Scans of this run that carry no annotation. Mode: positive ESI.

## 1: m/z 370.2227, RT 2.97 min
370.2222 (100), 352.1022 (11), 352.1391 (11), 335.1124 (8), 353.1234 (7), 352.1757 (7), 334.1283 (7), 289.1066 (5), 338.1227 (5), 278.1024 (5), 317.1015 (5), 320.1128 (5), 307.1172 (4), 335.0752 (4), 292.0818 (4), 324.1077 (4), 292.1178 (4), 334.0922 (4), 99.0438 (4), 102.0547 (4), 352.2123 (4), 217.0857 (4), 282.1694 (4), 189.0908 (3), 246.1117 (3), 109.0645 (3), 324.1439 (3), 317.1375 (3), 296.1128 (3), 130.0859 (3), 306.1330 (3), 201.0904 (3), 338.0863 (3), 264.0860 (3), 215.1062 (3), 306.0966 (3)

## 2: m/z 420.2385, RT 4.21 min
420.2379 (100), 402.1586 (4), 402.1231 (4), 388.1461 (4), 403.1458 (4), 402.2285 (3), 374.1616 (2), 375.1475 (2), 360.1095 (2), 325.0916 (2), 374.1271 (2), 167.0703 (2), 176.0916 (2), 367.1383 (2), 339.1068 (2), 360.1444 (2), 83.0488 (2), 389.1335 (2), 402.1964 (2), 95.0489 (2), 388.1782 (2), 149.0596 (2), 285.1121 (2), 283.0952 (2), 241.0858 (2), 229.0858 (2), 189.0904 (2), 139.0752 (2), 307.1172 (2), 239.1062 (2), 356.1496 (1), 328.1178 (1), 297.1120 (1), 255.1012 (1), 168.0650 (1), 314.1382 (1)

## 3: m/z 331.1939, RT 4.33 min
331.1937 (100), 271.0963 (28), 285.1118 (22), 271.1327 (20), 93.0696 (20), 81.0696 (20), 257.1168 (19), 285.1483 (19), 243.1014 (18), 225.0907 (18), 239.1064 (17), 197.0957 (16), 95.0852 (15), 173.1321 (15), 199.1114 (14), 211.0752 (14), 225.1270 (14), 121.0644 (13), 157.1010 (13), 313.1435 (13), 253.0854 (13), 107.0852 (13), 211.1115 (12), 95.0489 (12), 213.0906 (11), 229.1217 (11), 135.0802 (11), 229.0859 (11), 215.1065 (11), 257.0805 (11), 227.1063 (11), 183.1167 (10), 187.1113 (10), 313.1067 (10), 159.0802 (10), 183.0802 (10)

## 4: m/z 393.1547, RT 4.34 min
361.1392 (100), 375.1465 (84), 315.1226 (62), 329.1383 (60), 269.1169 (54), 357.1336 (52), 347.1494 (52), 255.1011 (46), 375.1087 (44), 227.1064 (43), 315.0862 (43), 273.1118 (41), 241.1221 (41), 283.0959 (40), 301.1070 (38), 287.1274 (37), 213.0905 (36), 301.1432 (36), 333.1460 (35), 245.1167 (35), 243.1013 (34), 229.0853 (34), 259.0963 (34), 347.1124 (34), 333.1321 (33), 297.1122 (33), 241.0858 (32), 231.1012 (30), 269.0807 (30), 201.0909 (30), 197.0958 (29), 287.0910 (29), 217.0857 (28), 159.0801 (28), 215.1064 (28), 283.1328 (27)

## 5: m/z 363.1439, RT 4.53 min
345.1437 (100), 257.1169 (91), 285.1117 (88), 317.1380 (76), 215.1064 (74), 243.1013 (72), 331.1287 (71), 299.1277 (64), 229.1220 (63), 271.0960 (58), 201.0908 (57), 271.1326 (55), 303.1225 (55), 197.0958 (54), 239.1063 (54), 225.0906 (54), 157.1009 (53), 213.0907 (52), 173.0958 (50), 229.0856 (49), 187.1115 (48), 289.1066 (48), 185.0957 (47), 211.1115 (47), 317.1018 (46), 285.0752 (46), 257.0805 (46), 253.1219 (45), 187.0750 (45), 213.1271 (44), 211.0753 (41), 345.0966 (41), 327.1223 (41), 159.0803 (40), 303.0860 (38), 231.1010 (38)

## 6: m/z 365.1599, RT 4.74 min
365.1627 (100), 287.1276 (58), 347.1496 (57), 347.1124 (55), 333.1440 (53), 301.1433 (52), 245.1168 (52), 287.0909 (52), 259.0961 (49), 259.1325 (46), 213.0907 (45), 319.1537 (44), 305.1014 (41), 319.1170 (41), 245.0804 (41), 217.0857 (40), 227.1064 (39), 231.1012 (39), 255.1010 (39), 329.1382 (39), 215.1063 (37), 301.1066 (37), 273.1116 (36), 241.1218 (34), 333.1081 (33), 189.0907 (33), 185.0957 (33), 201.0907 (31), 203.1063 (31), 291.1221 (31), 241.0853 (30), 163.0751 (30), 227.0699 (30), 199.1115 (29), 187.1114 (29), 269.1168 (28)

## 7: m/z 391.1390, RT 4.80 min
391.1404 (100), 373.1291 (35), 345.1334 (29), 313.1069 (29), 285.1120 (26), 331.1179 (24), 271.0961 (22), 327.1226 (21), 359.1225 (21), 299.1279 (21), 373.1667 (21), 359.1594 (19), 239.1063 (17), 267.1016 (17), 281.1171 (17), 257.1169 (17), 271.1327 (16), 211.1115 (16), 227.1063 (16), 345.1699 (15), 285.1483 (15), 243.1015 (15), 313.1434 (15), 241.1221 (15), 225.0907 (15), 215.1063 (14), 253.0857 (14), 253.1222 (13), 303.1226 (13), 355.1543 (13), 197.0959 (13), 299.0910 (13), 341.1018 (13), 327.1588 (12), 269.1170 (12), 211.0751 (12)

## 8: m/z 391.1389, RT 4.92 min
391.1408 (100), 345.1330 (36), 373.1295 (31), 285.1116 (31), 331.1174 (29), 313.1067 (29), 373.1660 (29), 299.1276 (29), 243.1013 (24), 359.1227 (23), 257.1167 (22), 327.1588 (21), 267.1012 (21), 239.1062 (20), 327.1223 (20), 225.0906 (20), 281.1167 (18), 271.0959 (18), 227.1061 (18), 299.0906 (18), 253.1222 (17), 313.1429 (17), 255.1009 (17), 359.1588 (16), 253.0854 (16), 285.1480 (16), 229.0855 (16), 267.1376 (16), 355.1538 (15), 201.0905 (15), 215.1064 (14), 185.0955 (14), 241.1220 (14), 211.0747 (14), 163.0749 (13), 211.1115 (13)

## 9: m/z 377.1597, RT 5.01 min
377.1619 (100), 359.1494 (46), 299.1274 (37), 331.1174 (35), 331.1538 (34), 317.1382 (33), 271.1324 (32), 271.0959 (31), 257.1167 (30), 243.1011 (29), 317.1016 (28), 285.1118 (28), 299.0908 (26), 257.0802 (26), 313.1430 (25), 215.1063 (25), 359.1119 (25), 225.0905 (23), 239.1063 (23), 229.1217 (23), 211.1114 (22), 303.1225 (21), 229.0854 (20), 285.1479 (20), 255.1011 (20), 341.1379 (20), 227.1060 (20), 327.1225 (20), 201.0905 (20), 241.1217 (19), 243.1376 (19), 345.1431 (18), 253.1220 (18), 185.0957 (18), 253.0855 (17), 267.1010 (17)

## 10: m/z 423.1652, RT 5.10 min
423.1684 (100), 405.1568 (47), 391.1479 (39), 345.1335 (32), 373.1289 (32), 327.1225 (28), 359.1488 (28), 285.1116 (26), 387.1437 (26), 271.0958 (22), 299.1277 (22), 377.1606 (22), 405.1175 (21), 257.1169 (21), 313.1067 (20), 257.0804 (20), 317.1383 (20), 231.1010 (19), 185.0957 (18), 227.1064 (18), 345.0964 (18), 201.0908 (18), 363.1569 (17), 391.1025 (17), 281.1167 (16), 377.1231 (16), 243.1012 (16), 309.1121 (16), 363.1458 (16), 229.0854 (15), 359.1129 (15), 239.1062 (15), 215.1064 (15), 406.1527 (15), 241.1219 (15), 341.1378 (15)

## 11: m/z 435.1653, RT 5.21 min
435.1674 (100), 417.1559 (31), 357.1335 (27), 403.1473 (25), 329.1382 (21), 389.1597 (20), 297.1120 (19), 339.1228 (18), 371.1492 (18), 375.1454 (17), 311.1275 (16), 343.1173 (14), 417.1924 (14), 385.1292 (14), 375.1077 (13), 417.1205 (13), 325.1070 (12), 241.1217 (12), 301.1067 (12), 269.1164 (12), 399.1443 (12), 325.1432 (11), 273.1118 (11), 251.1069 (11), 283.1330 (11), 223.1115 (11), 243.1011 (10), 257.1169 (10), 203.1064 (10), 255.1013 (10), 283.0959 (10), 215.1063 (10), 279.1013 (10), 403.1047 (10), 211.1115 (9), 241.0853 (9)

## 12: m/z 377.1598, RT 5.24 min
377.1617 (100), 359.1494 (50), 299.1277 (42), 331.1541 (30), 317.1386 (30), 271.0964 (29), 285.1122 (29), 271.1327 (29), 239.1064 (28), 257.1169 (28), 313.1433 (28), 243.1016 (27), 253.1221 (24), 331.1173 (24), 211.1113 (24), 341.1384 (23), 229.1223 (22), 299.0914 (22), 215.1062 (22), 359.1124 (22), 317.1018 (21), 345.1345 (19), 303.1226 (18), 225.0906 (18), 313.1074 (17), 201.0909 (17), 229.0860 (17), 173.0958 (17), 243.1376 (17), 227.1064 (17), 285.1487 (16), 213.0909 (16), 185.0958 (16), 253.0859 (16), 197.0958 (15), 211.0749 (15)

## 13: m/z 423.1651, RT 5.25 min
423.1679 (100), 405.1555 (48), 345.1336 (40), 391.1470 (36), 299.1277 (35), 285.1119 (33), 257.1171 (31), 359.1487 (28), 387.1435 (27), 317.1383 (27), 243.1012 (27), 239.1061 (25), 377.1597 (25), 345.0965 (25), 373.1295 (24), 327.1226 (24), 405.1189 (24), 303.1224 (23), 271.1326 (23), 227.1061 (22), 331.1179 (21), 229.1220 (20), 299.0914 (20), 355.1176 (19), 317.1021 (19), 271.0959 (19), 215.1065 (18), 313.1069 (18), 201.0905 (17), 267.1013 (17), 391.1018 (17), 363.1449 (17), 231.1014 (16), 211.1113 (16), 241.1220 (15), 281.1171 (15)

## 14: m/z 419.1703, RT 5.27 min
403.1402 (100), 403.1764 (82), 375.1440 (80), 343.1178 (77), 389.1256 (71), 315.1221 (68), 269.1169 (67), 385.1640 (59), 297.1118 (58), 361.1284 (57), 357.1693 (53), 357.1334 (52), 329.1022 (52), 329.1381 (52), 255.1013 (51), 311.1273 (51), 297.1478 (51), 343.1541 (50), 283.0960 (49), 287.1274 (48), 227.1064 (47), 283.1325 (47), 325.1434 (46), 361.1653 (46), 301.1068 (46), 325.1066 (43), 371.1133 (43), 241.0856 (42), 257.1166 (41), 213.0908 (40), 271.1324 (38), 311.0908 (38), 385.1278 (38), 255.1375 (37), 389.1646 (37), 241.1217 (37)

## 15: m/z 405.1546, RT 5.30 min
405.1567 (100), 387.1443 (35), 327.1223 (30), 359.1488 (25), 285.1117 (24), 299.1276 (22), 267.1013 (20), 345.1333 (20), 387.1813 (20), 373.1330 (19), 341.1381 (18), 271.1325 (17), 281.1170 (15), 327.1589 (15), 313.1430 (15), 313.1067 (15), 239.1062 (14), 299.0908 (14), 257.1169 (14), 269.1168 (14), 255.1008 (12), 267.1374 (12), 253.1221 (12), 227.1066 (12), 369.1693 (12), 225.0906 (12), 341.1743 (12), 225.1269 (12), 243.1012 (12), 309.1121 (12), 331.1179 (12), 387.1075 (12), 299.1636 (11), 197.0957 (11), 355.1178 (11), 317.1381 (11)

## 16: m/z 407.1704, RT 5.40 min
407.1729 (100), 389.1602 (47), 329.1383 (38), 311.1277 (29), 343.1537 (29), 315.1226 (28), 361.1278 (28), 389.1235 (27), 347.1127 (27), 227.1064 (27), 301.1068 (27), 301.1433 (26), 357.1339 (26), 371.1492 (26), 283.1330 (25), 255.1015 (25), 269.1170 (24), 329.1019 (24), 297.1120 (23), 347.1493 (23), 241.1222 (23), 361.1649 (22), 375.1489 (21), 241.0856 (21), 283.0963 (21), 215.1063 (21), 213.0906 (20), 273.1119 (19), 269.0807 (19), 287.1276 (19), 257.1169 (18), 199.1117 (18), 343.1174 (17), 297.1482 (17), 231.1015 (16), 259.0962 (16)

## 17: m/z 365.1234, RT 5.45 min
365.1216 (100), 287.1274 (77), 347.1490 (71), 259.0960 (67), 273.1118 (61), 305.1380 (58), 301.1430 (57), 227.1064 (55), 231.1013 (55), 319.1537 (54), 259.1326 (50), 241.1219 (48), 287.0909 (48), 305.1016 (46), 245.1168 (43), 173.0958 (43), 347.1114 (42), 315.1223 (42), 319.1172 (42), 201.0907 (41), 199.1114 (40), 245.0805 (40), 329.1382 (39), 217.0856 (39), 159.0802 (38), 189.0907 (38), 269.1170 (38), 273.1481 (38), 213.0907 (38), 217.1219 (37), 215.1062 (37), 213.1270 (36), 243.1013 (35), 255.1012 (35), 185.0958 (35), 241.0855 (34)

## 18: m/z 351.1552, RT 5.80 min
245.0920 (100), 145.1009 (79), 245.1170 (78), 231.1013 (74), 273.1119 (71), 351.1595 (67), 291.1225 (63), 259.0963 (60), 173.0959 (59), 333.1329 (57), 213.0908 (55), 305.1382 (48), 333.1698 (46), 203.1065 (44), 287.1276 (44), 227.1066 (41), 319.1165 (41), 185.0958 (40), 157.1011 (39), 217.0856 (38), 301.1068 (38), 217.1223 (38), 255.1012 (37), 259.1327 (37), 159.0804 (36), 189.0907 (36), 171.1168 (34), 187.1115 (33), 273.1482 (33), 241.0853 (32), 163.0752 (31), 203.0699 (31), 215.1064 (30), 199.1115 (29), 277.1068 (29), 241.1221 (29)

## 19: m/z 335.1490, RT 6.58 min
335.1461 (100), 275.1258 (53), 257.1154 (50), 215.1053 (41), 317.1359 (40), 229.1207 (39), 303.1207 (37), 289.1413 (34), 187.1104 (34), 201.0896 (33), 275.0896 (32), 243.0999 (31), 215.0688 (28), 173.0949 (28), 229.0844 (27), 159.0795 (26), 271.1307 (25), 261.1102 (24), 243.1363 (22), 247.1311 (22), 247.0947 (22), 211.1104 (22), 187.0741 (21), 257.0790 (21), 157.1002 (20), 317.1721 (20), 145.1003 (20), 201.1261 (20), 197.0949 (20), 285.1103 (19), 189.0898 (19), 159.1158 (18), 243.0636 (18), 303.0840 (17), 289.1054 (17), 161.0950 (17)

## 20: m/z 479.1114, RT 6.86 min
479.1109 (100), 89.0416 (27), 131.0853 (20), 105.0695 (19), 119.0852 (19), 93.0696 (19), 211.1478 (18), 461.1799 (16), 159.1165 (15), 401.1592 (15), 447.1657 (14), 117.0695 (14), 429.1546 (14), 133.1009 (14), 143.0852 (14), 157.1010 (13), 201.1236 (13), 81.0696 (12), 91.0539 (12), 171.1165 (12), 71.0488 (11), 95.0852 (11), 145.1008 (11), 79.0539 (11), 419.1707 (10), 341.1381 (9), 383.1487 (9), 169.1010 (9), 285.1848 (9), 369.1327 (8), 253.1581 (8), 183.1168 (8), 387.1443 (8), 95.0487 (8), 461.2165 (8), 129.0694 (8)

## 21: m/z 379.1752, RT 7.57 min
379.1718 (100), 301.1413 (47), 287.1258 (41), 347.1465 (39), 319.1516 (36), 241.1206 (32), 361.1616 (31), 245.1155 (28), 227.1052 (27), 273.1464 (26), 259.1310 (26), 329.1358 (24), 305.1360 (24), 333.1670 (24), 273.1105 (23), 287.0893 (23), 319.1153 (22), 259.0944 (21), 269.1155 (21), 213.0894 (20), 315.1203 (19), 329.1726 (19), 283.1310 (19), 347.1100 (19), 199.1105 (18), 231.0998 (18), 215.1050 (18), 241.0841 (17), 255.1363 (17), 173.0949 (17), 213.1260 (17), 123.0795 (16), 157.1002 (16), 217.1209 (16), 203.1053 (16), 149.0587 (15)

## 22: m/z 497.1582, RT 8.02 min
497.1584 (100), 93.0696 (15), 107.0853 (14), 149.0959 (14), 289.2160 (12), 121.1009 (11), 105.0695 (10), 119.0852 (10), 133.1009 (10), 94.0774 (10), 81.0696 (9), 95.0852 (9), 269.1562 (8), 147.1168 (7), 479.2397 (7), 79.0538 (7), 229.1243 (6), 321.2426 (6), 137.0959 (6), 123.0801 (6), 462.2184 (6), 135.0801 (6), 171.1166 (6), 85.0644 (6), 109.1009 (6), 131.0854 (5), 387.1421 (5), 337.2197 (5), 145.1009 (5), 480.2303 (5), 109.0646 (5), 91.0540 (5), 290.2239 (5), 97.0644 (5), 125.0958 (5), 291.2316 (4)

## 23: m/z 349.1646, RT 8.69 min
349.1634 (100), 289.1430 (73), 229.1218 (63), 317.1378 (58), 271.1324 (54), 257.1169 (50), 317.1743 (49), 243.1375 (46), 331.1899 (45), 271.1689 (45), 215.1063 (43), 173.0957 (43), 187.1114 (42), 275.1272 (39), 289.1794 (39), 177.0906 (37), 299.1639 (36), 145.1009 (35), 239.1064 (34), 201.1270 (34), 331.1533 (33), 289.1063 (33), 135.0802 (33), 211.1112 (32), 257.1533 (32), 119.0852 (32), 299.1274 (32), 275.1638 (31), 70.0648 (31), 183.1164 (30), 133.1009 (30), 107.0852 (29), 157.1009 (29), 201.0907 (28), 175.1114 (27), 95.0851 (27)

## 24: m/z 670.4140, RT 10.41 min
670.4134 (100), 497.3087 (10), 89.0593 (9), 133.0856 (7), 196.0941 (5), 635.3266 (5), 199.1251 (4), 355.1570 (4), 79.0539 (4), 121.1009 (4), 148.0745 (4), 414.1725 (4), 227.9771 (4), 221.1169 (3), 147.0800 (3), 137.0960 (3)

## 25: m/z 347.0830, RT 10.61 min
347.0822 (100), 95.0851 (26), 315.1949 (23), 329.2468 (20), 121.1007 (19), 109.1007 (16), 81.0695 (16), 107.0851 (15), 287.1999 (15), 133.1006 (15), 123.1163 (14), 135.1165 (14), 93.0695 (14), 145.1007 (13), 123.0801 (13), 319.2622 (13), 329.2109 (13), 69.0695 (12), 119.0851 (12), 147.1165 (12), 83.0851 (11), 135.0799 (10), 173.1325 (9), 157.1006 (9), 149.0955 (9), 273.1844 (9), 199.1476 (8), 175.1110 (8), 315.1578 (8), 255.1736 (8), 131.0850 (8), 105.0693 (8), 137.0956 (8), 143.0852 (8), 149.1321 (8), 147.0800 (7)

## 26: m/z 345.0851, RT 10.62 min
345.0844 (100), 95.0851 (40), 278.2189 (37), 285.1843 (36), 133.1008 (32), 121.1007 (30), 81.0695 (29), 69.0695 (29), 313.1793 (28), 277.2155 (27), 109.1008 (25), 93.0695 (25), 147.1164 (24), 123.1164 (24), 90.0546 (23), 107.0852 (23), 135.1165 (23), 119.0851 (22), 159.1165 (21), 149.0957 (21), 327.2315 (21), 145.1009 (19), 105.0694 (19), 67.0539 (17), 271.1685 (17), 173.0955 (17), 173.1321 (16), 161.1320 (16), 157.1006 (16), 131.0852 (15), 125.0957 (14), 161.0958 (13), 137.0959 (13), 171.1164 (13), 211.1478 (13), 97.1007 (13)

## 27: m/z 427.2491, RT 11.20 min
427.2468 (100), 315.1197 (10), 395.2216 (8), 95.0850 (8), 133.1005 (7), 250.1342 (7), 147.0647 (7), 135.1162 (6), 81.0694 (6), 107.0850 (6), 161.1321 (5), 85.0643 (5), 129.0543 (5), 147.8725 (5), 249.1628 (5), 84.9311 (5), 119.0855 (5), 331.0504 (5), 198.0109 (4), 127.0752 (4), 252.7910 (4), 85.1008 (4), 109.1007 (4), 93.0693 (4), 320.9787 (4), 276.0316 (4), 73.0205 (4), 269.0387 (4)

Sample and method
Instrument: Orbitrap Fusion Lumos
Method: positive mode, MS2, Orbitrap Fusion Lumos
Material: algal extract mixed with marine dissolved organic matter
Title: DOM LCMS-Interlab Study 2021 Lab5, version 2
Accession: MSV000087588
